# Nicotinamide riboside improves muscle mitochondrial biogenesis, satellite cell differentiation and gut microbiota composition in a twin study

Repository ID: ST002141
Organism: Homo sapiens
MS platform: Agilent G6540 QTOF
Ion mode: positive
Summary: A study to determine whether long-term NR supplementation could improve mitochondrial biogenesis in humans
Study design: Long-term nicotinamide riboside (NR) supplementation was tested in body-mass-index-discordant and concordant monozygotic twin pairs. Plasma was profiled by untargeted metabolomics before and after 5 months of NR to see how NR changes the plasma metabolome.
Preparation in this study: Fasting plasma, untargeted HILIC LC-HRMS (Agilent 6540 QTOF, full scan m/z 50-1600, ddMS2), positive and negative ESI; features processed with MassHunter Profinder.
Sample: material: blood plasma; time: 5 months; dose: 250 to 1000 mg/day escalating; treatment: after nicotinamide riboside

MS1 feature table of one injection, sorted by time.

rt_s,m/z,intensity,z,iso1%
64,732.553,1.3e3,-,-
64,1378.107,1.1e3,1,91
64,113.107,7.6e2,-,-
64,283.174,6.3e2,-,-
64,1376.090,6.1e2,1,110
64,148.112,6.0e2,-,-
64,829.680,5.2e2,-,-
64,273.219,4.9e2,-,-
64,746.577,4.3e2,-,-
64,155.119,4.0e2,-,-
65,248.168,2.3e3,-,-
65,573.849,1.0e3,-,-
65,239.149,8.8e2,-,-
65,356.194,5.3e2,-,-
65,372.275,5.1e2,-,-
65,201.990,4.6e2,-,-
65,632.246,4.6e2,-,-
65,181.170,4.3e2,-,-
65,333.145,1.3e3,-,-
65,382.258,1.2e3,1,32
65,513.817,1.2e3,-,-
65,713.499,1.1e3,1,62
65,707.492,8.5e2,1,61
65,402.285,7.2e2,-,-
65,415.305,7.0e2,-,-
66,432.311,2.2e3,1,33
66,414.301,1.5e3,-,-
66,697.524,1.1e3,1,59
66,469.396,8.5e2,-,-
66,242.222,7.7e2,-,-
66,774.460,5.0e2,-,-
66,370.249,4.7e2,-,-
66,472.372,4.6e2,-,-
66,826.429,3.9e2,-,-
67,398.373,9.0e2,-,-
67,659.510,8.3e2,-,-
67,377.187,6.4e2,-,-
67,695.509,6.1e2,-,-
67,451.327,5.3e2,-,-
67,800.406,4.9e2,-,-
67,488.276,4.1e2,-,-
67,196.144,4.0e2,-,-
67,450.322,9.9e2,-,-
67,381.341,6.4e2,-,-
67,301.119,4.6e2,-,-
68,105.953,1.4e3,-,-
68,245.093,1.4e3,-,-
68,336.318,1.4e3,-,-
68,428.336,1.1e3,-,-
68,288.218,9.8e2,-,-
68,537.537,9.1e2,-,-
68,164.103,8.2e2,-,-
68,391.340,7.6e2,-,-
68,170.060,6.9e2,-,-
68,64.015,5.8e2,-,-
68,123.099,5.7e2,-,-
68,309.299,4.7e2,-,-
68,145.986,4.7e2,-,-
68,109.076,4.7e2,-,-
68,262.253,4.6e2,-,-
68,209.164,4.0e2,-,-
68,645.497,1.9e3,1,46
68,114.055,1.1e3,-,-
68,193.142,6.3e2,-,-
68,532.441,5.7e2,-,-
68,309.294,5.7e2,-,-
68,480.216,5.4e2,-,-
68,410.348,5.2e2,-,-
68,827.665,4.2e2,-,-
69,400.270,1.0e3,-,-
69,282.279,7.4e2,-,-
69,172.956,7.2e2,-,-
69,347.316,5.5e2,-,-
69,131.162,4.6e2,-,-
69,366.375,4.4e2,-,-
70,284.185,2.3e3,1,32
70,174.148,1.5e3,-,-
70,316.321,9.5e2,-,-
70,626.300,6.0e2,-,-
70,199.083,4.2e2,-,-
70,395.356,1.5e3,-,-
70,572.369,1.3e3,1,33
70,243.135,7.9e2,-,-
70,229.198,7.1e2,-,-
70,378.323,7.0e2,-,-
70,74.095,6.8e2,-,-
70,214.181,5.4e2,-,-
70,297.249,5.3e2,-,-
70,608.467,4.7e2,-,-
70,667.260,4.1e2,-,-
70,680.514,4.1e2,-,-
71,378.328,8.5e2,-,-
71,181.134,7.5e2,-,-
71,428.385,6.9e2,-,-
71,351.330,6.7e2,-,-
71,213.195,6.6e2,-,-
71,128.118,5.3e2,-,-
71,290.284,5.1e2,-,-
71,732.608,4.9e2,-,-
71,422.348,4.3e2,-,-
71,484.386,4.2e2,-,-
72,496.421,2.0e3,-,-
72,619.481,1.5e3,-,-
72,606.449,8.6e2,-,-
72,346.259,8.0e2,-,-
72,100.112,7.7e2,-,-
72,116.107,6.2e2,-,-
72,340.352,6.0e2,-,-
72,156.113,5.6e2,-,-
72,494.360,2.1e3,1,38
72,356.243,1.5e3,-,-
72,600.467,1.2e3,-,-
72,266.221,9.6e2,-,-
72,566.321,8.2e2,-,-
72,676.284,8.2e2,-,-
72,195.147,7.7e2,-,-
72,142.097,4.7e2,-,-
72,266.106,4.4e2,-,-
72,319.283,3.9e2,-,-
73,603.281,1.8e3,1,34
73,226.180,1.0e3,-,-
73,536.368,7.1e2,-,-
73,402.285,6.1e2,-,-
73,746.562,5.4e2,-,-
73,346.131,4.6e2,-,-
73,251.154,4.6e2,-,-
73,245.194,4.4e2,-,-
73,616.259,3.8e2,-,-
73,595.347,1.9e3,1,34
73,562.326,1.6e3,1,46
73,194.118,1.4e3,-,-
73,613.257,1.4e3,-,-
73,1067.704,1.3e3,-,-
73,325.200,6.3e2,-,-
73,251.184,6.2e2,-,-
73,213.142,5.8e2,-,-
73,90.935,5.2e2,-,-
73,623.286,4.7e2,-,-
74,227.175,2.0e3,-,-
74,1003.709,9.4e2,1,71
74,732.347,8.0e2,-,-
74,1070.718,6.7e2,-,-
74,624.293,5.6e2,-,-
74,122.054,4.8e2,-,-
74,172.097,4.0e2,-,-
75,560.310,2.1e3,1,27
75,1001.691,1.2e3,-,-
75,541.449,6.5e2,-,-
75,515.413,6.4e2,-,-
75,262.252,5.7e2,-,-
75,109.076,5.5e2,-,-
75,721.583,4.8e2,-,-
75,600.331,4.8e2,-,-
75,512.305,4.6e2,-,-
75,688.523,3.8e2,-,-
75,350.326,2.2e3,-,-
75,611.244,1.5e3,-,-
75,1044.708,1.4e3,-,-
75,504.344,1.0e3,-,-
75,578.417,7.7e2,-,-
75,312.158,6.9e2,-,-
75,333.144,6.7e2,-,-
75,621.272,6.4e2,-,-
75,385.350,5.9e2,-,-
75,538.537,5.8e2,-,-
75,398.252,5.4e2,-,-
75,600.402,4.8e2,-,-
75,580.435,3.8e2,-,-
76,258.171,2.0e3,-,-
76,276.196,1.2e3,-,-
76,585.373,9.1e2,-,-
76,568.296,5.3e2,-,-
76,746.575,5.0e2,-,-
76,243.209,4.9e2,-,-
76,372.348,4.6e2,-,-
76,622.277,4.5e2,-,-
76,576.403,4.4e2,-,-
76,503.329,4.2e2,-,-
76,133.077,4.1e2,-,-
76,288.289,1.8e3,-,-
76,308.295,1.8e3,1,33
76,596.370,1.5e3,1,48
76,558.297,1.4e3,-,-
76,719.569,1.3e3,1,45
76,717.555,1.3e3,1,50
76,601.265,6.4e2,-,-
76,145.985,6.4e2,-,-
76,604.385,5.5e2,-,-
76,171.149,4.5e2,-,-
76,115.087,3.8e2,-,-
77,598.387,1.3e3,-,-
77,537.536,1.2e3,-,-
77,590.454,9.8e2,-,-
77,566.453,8.7e2,-,-
77,391.285,8.3e2,-,-
77,223.217,6.9e2,-,-
77,502.328,6.7e2,-,-
77,262.254,5.5e2,-,-
77,137.115,4.1e2,-,-
78,574.317,1.2e3,-,-
78,1005.686,1.1e3,-,-
78,587.229,1.0e3,1,41
78,702.554,9.7e2,-,-
78,271.165,9.6e2,-,-
78,311.311,8.3e2,-,-
78,285.298,7.3e2,-,-
78,466.330,6.7e2,-,-
78,428.382,4.8e2,-,-
78,710.204,3.9e2,-,-
78,585.227,1.7e3,-,-
78,596.263,1.6e3,-,-
78,614.483,1.5e3,-,-
78,292.157,1.3e3,-,-
78,1080.568,1.3e3,1,64
78,586.233,1.3e3,-,-
78,1044.587,8.9e2,-,-
78,1487.009,8.5e2,-,-
78,300.200,7.5e2,-,-
78,1279.914,6.6e2,-,-
78,1019.132,6.3e2,-,-
78,374.253,5.8e2,-,-
78,1255.915,5.7e2,-,-
78,497.052,4.4e2,-,-
78,494.809,4.3e2,-,-
78,364.143,4.2e2,-,-
79,595.257,1.9e3,-,-
79,363.310,7.6e2,-,-
79,578.252,7.0e2,-,-
79,1116.540,6.6e2,1,66
79,680.515,4.9e2,-,-
79,1281.928,4.5e2,-,-
79,313.275,4.4e2,-,-
79,1277.900,4.2e2,1,120
79,924.015,3.9e2,-,-
79,272.186,1.0e3,-,-
79,590.321,9.7e2,-,-
79,203.064,9.1e2,-,-
79,147.077,6.1e2,-,-
79,206.190,4.9e2,-,-
79,257.220,3.8e2,-,-
80,566.323,2.2e3,1,21
80,1111.670,1.8e3,1,57
80,167.093,1.6e3,-,-
80,1037.658,1.2e3,-,-
80,582.294,7.6e2,-,-
80,613.258,4.8e2,-,-
81,562.325,1.5e3,1,54
81,776.513,1.0e3,-,-
81,152.023,9.4e2,-,-
81,175.988,6.2e2,-,-
81,59.060,1.8e3,-,-
81,172.120,8.2e2,-,-
81,623.287,7.5e2,-,-
81,176.143,3.9e2,-,-
82,506.360,1.6e3,-,-
82,136.048,1.1e3,-,-
82,72.044,7.9e2,-,-
82,199.126,5.1e2,-,-
82,528.433,4.8e2,-,-
82,153.138,3.8e2,-,-
83,302.196,1.8e3,-,-
83,672.288,1.1e3,-,-
83,219.012,7.4e2,-,-
83,1083.672,5.1e2,1,71
83,672.528,4.6e2,-,-
83,1567.062,1.3e3,1,99
83,1587.029,4.3e2,1,109
84,396.162,1.8e3,-,-
84,151.061,9.7e2,-,-
84,1565.045,8.0e2,1,93
84,1096.617,7.1e2,1,83
84,1134.601,7.0e2,-,-
84,526.865,5.7e2,-,-
84,339.289,4.5e2,-,-
84,330.227,1.7e3,1,29
84,682.326,1.6e3,1,41
84,217.015,1.1e3,-,-
84,1130.608,7.4e2,-,-
84,513.417,6.6e2,-,-
84,1053.685,6.1e2,-,-
85,581.239,2.2e3,-,-
85,558.295,1.9e3,-,-
85,1094.617,1.6e3,-,-
85,582.245,1.6e3,-,-
85,1061.655,9.4e2,-,-
85,532.337,8.0e2,-,-
85,534.388,6.1e2,-,-
86,963.639,2.2e3,1,56
86,502.330,2.0e3,1,31
86,1027.680,1.4e3,-,-
86,257.113,8.7e2,-,-
86,1305.928,4.7e2,-,-
86,813.616,4.5e2,-,-
86,193.142,4.0e2,-,-
86,1534.997,1.3e3,1,68
86,783.466,8.1e2,2,79
86,1516.031,7.1e2,-,-
86,1277.901,6.7e2,1,86
86,1068.583,5.7e2,-,-
86,1255.912,5.6e2,-,-
86,1279.301,4.8e2,2,80
86,1532.985,4.5e2,-,-
87,1030.129,1.0e3,-,-
87,255.143,7.2e2,-,-
87,1278.802,7.0e2,1,56
87,782.461,5.6e2,-,-
87,1576.927,4.5e2,-,-
87,313.273,2.2e3,1,16
87,1508.983,1.5e3,1,112
87,599.439,1.3e3,-,-
87,104.106,9.2e2,-,-
87,1032.639,6.9e2,-,-
87,1514.465,5.8e2,-,-
87,1524.962,5.1e2,1,97
88,1029.628,1.8e3,-,-
88,770.462,1.6e3,2,142
88,523.298,1.6e3,2,55
88,1265.798,1.1e3,2,158
88,1253.900,9.8e2,1,71
88,1539.916,8.3e2,1,70
88,597.263,4.3e2,-,-
88,1303.914,4.1e2,-,-
89,1484.988,1.6e3,1,79
89,554.393,9.6e2,-,-
89,1044.579,2.1e3,1,66
89,522.796,1.4e3,-,-
89,476.312,1.3e3,-,-
89,1017.123,1.2e3,-,-
89,1079.594,9.4e2,-,-
89,1091.596,8.9e2,-,-
89,267.112,8.6e2,-,-
89,208.132,8.6e2,-,-
89,384.773,7.4e2,2,71
89,1001.668,7.0e2,1,63
89,975.541,4.6e2,-,-
89,1280.919,4.6e2,-,-
90,595.256,2.3e3,1,58
90,1011.637,1.8e3,1,55
90,532.280,1.4e3,-,-
90,312.324,9.5e2,-,-
90,318.229,8.1e2,-,-
90,480.209,6.7e2,-,-
90,732.550,5.6e2,-,-
90,1027.609,4.2e2,-,-
90,574.317,9.6e2,-,-
90,381.338,4.9e2,-,-
90,999.649,4.5e2,-,-
90,256.174,4.0e2,-,-
91,640.317,1.8e3,1,33
91,1124.501,1.1e3,1,69
91,631.175,1.0e3,-,-
91,585.473,6.9e2,-,-
91,317.150,6.7e2,-,-
91,199.130,6.2e2,-,-
91,780.552,6.1e2,-,-
91,283.236,4.6e2,-,-
92,584.260,1.5e3,-,-
92,632.183,1.2e3,-,-
92,587.279,1.1e3,-,-
92,711.098,1.0e3,-,-
92,1206.430,8.0e2,1,39
92,242.222,5.7e2,-,-
92,290.286,5.7e2,-,-
92,811.604,4.9e2,-,-
92,257.221,4.8e2,-,-
92,834.596,4.5e2,-,-
92,809.591,4.1e2,-,-
92,111.092,4.0e2,-,-
92,181.084,1.8e3,-,-
92,273.084,1.6e3,-,-
92,159.027,1.5e3,-,-
92,630.182,9.5e2,-,-
92,285.300,8.4e2,-,-
92,175.002,7.1e2,-,-
92,302.196,7.0e2,-,-
92,746.562,6.9e2,-,-
92,813.006,6.8e2,-,-
92,171.149,5.7e2,-,-
92,709.099,5.6e2,-,-
92,406.201,4.4e2,-,-
92,234.099,4.1e2,-,-
92,131.162,3.9e2,-,-
93,226.180,1.0e3,-,-
93,469.392,9.7e2,-,-
93,72.081,7.6e2,-,-
93,815.003,5.5e2,-,-
93,462.318,4.3e2,-,-
93,422.348,4.0e2,-,-
93,634.184,3.9e2,-,-
93,665.458,3.9e2,-,-
94,170.093,1.2e3,-,-
94,557.444,6.9e2,-,-
94,604.151,6.6e2,-,-
94,351.330,6.2e2,-,-
94,203.064,6.2e2,-,-
94,111.055,5.5e2,-,-
94,713.097,5.1e2,-,-
94,440.379,5.0e2,-,-
94,243.208,4.6e2,-,-
94,602.153,4.4e2,-,-
